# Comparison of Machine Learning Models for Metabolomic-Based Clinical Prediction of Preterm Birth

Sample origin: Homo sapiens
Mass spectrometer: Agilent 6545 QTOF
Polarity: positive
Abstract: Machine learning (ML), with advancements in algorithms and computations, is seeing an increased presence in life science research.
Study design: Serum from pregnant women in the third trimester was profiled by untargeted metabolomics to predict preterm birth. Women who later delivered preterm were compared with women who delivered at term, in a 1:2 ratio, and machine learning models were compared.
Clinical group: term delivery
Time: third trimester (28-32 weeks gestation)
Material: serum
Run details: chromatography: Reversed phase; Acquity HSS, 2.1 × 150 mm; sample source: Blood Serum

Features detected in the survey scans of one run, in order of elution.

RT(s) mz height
223 255.086 5.4e2
223 259.115 2.6e3
223 300.200 7.6e2
223 161.064 5.8e2
223 283.173 5.2e2
224 209.138 1.0e3
224 99.080 5.2e2
224 281.111 5.0e2
224 163.073 2.0e3
224 207.063 1.9e3
224 110.536 1.8e3
224 122.045 1.8e3
224 130.030 1.1e3
224 90.023 1.0e3
224 297.130 6.7e2
224 160.064 6.3e2
224 102.032 6.2e2
224 180.578 5.7e2
224 205.103 5.1e2
224 225.044 2.4e3
224 335.157 1.5e3
224 249.071 9.8e2
224 169.086 9.4e2
224 142.054 6.1e2
224 99.028 5.1e2
225 136.047 8.4e2
225 151.077 7.9e2
225 243.055 6.5e2
225 200.090 9.4e2
225 187.096 8.5e2
225 653.361 1.2e3
225 394.233 5.3e2
225 142.544 5.2e2
225 193.997 5.1e2
225 269.062 5.0e2
226 133.539 5.4e2
226 269.099 5.2e2
226 129.102 1.2e3
226 352.222 6.6e2
226 159.112 1.2e3
226 226.112 9.6e2
226 252.134 7.8e2
227 330.178 1.6e3
227 122.051 8.0e2
227 171.064 5.4e2
227 154.086 5.2e2
227 180.100 2.0e3
227 319.135 1.8e3
227 140.107 1.4e3
227 239.138 1.1e3
227 359.166 6.6e2
227 155.107 6.2e2
227 211.144 4.9e2
228 190.084 1.6e3
228 254.136 1.3e3
228 237.110 6.8e2
228 168.101 4.8e2
228 318.178 4.0e2
228 446.227 3.9e2
228 388.183 6.1e2
228 138.055 4.1e2
229 239.089 1.6e3
229 432.209 4.5e2
229 207.098 4.1e2
229 171.113 2.0e3
229 125.107 9.7e2
229 165.091 6.4e2
229 236.089 4.2e2
229 617.313 4.2e2
229 271.115 2.4e3
229 178.084 2.3e3
229 144.102 1.3e3
229 156.102 5.5e2
230 102.092 1.3e3
230 139.076 6.5e2
230 295.129 1.1e3
230 197.128 4.7e2
230 104.107 4.2e2
230 240.121 1.1e3
230 294.133 7.5e2
230 360.189 5.3e2
230 248.128 5.2e2
230 556.309 5.2e2
230 484.260 4.9e2
231 111.080 4.6e2
231 243.083 1.5e3
231 245.135 1.1e3
231 361.173 7.4e2
231 291.131 5.6e2
231 290.158 4.4e2
231 431.233 1.1e3
231 160.169 8.7e2
232 483.256 1.9e3
232 144.081 4.7e2
232 225.073 2.2e3
232 505.301 1.1e3
232 146.059 7.3e2
232 307.128 6.7e2
232 185.115 2.1e3
232 285.130 1.5e3
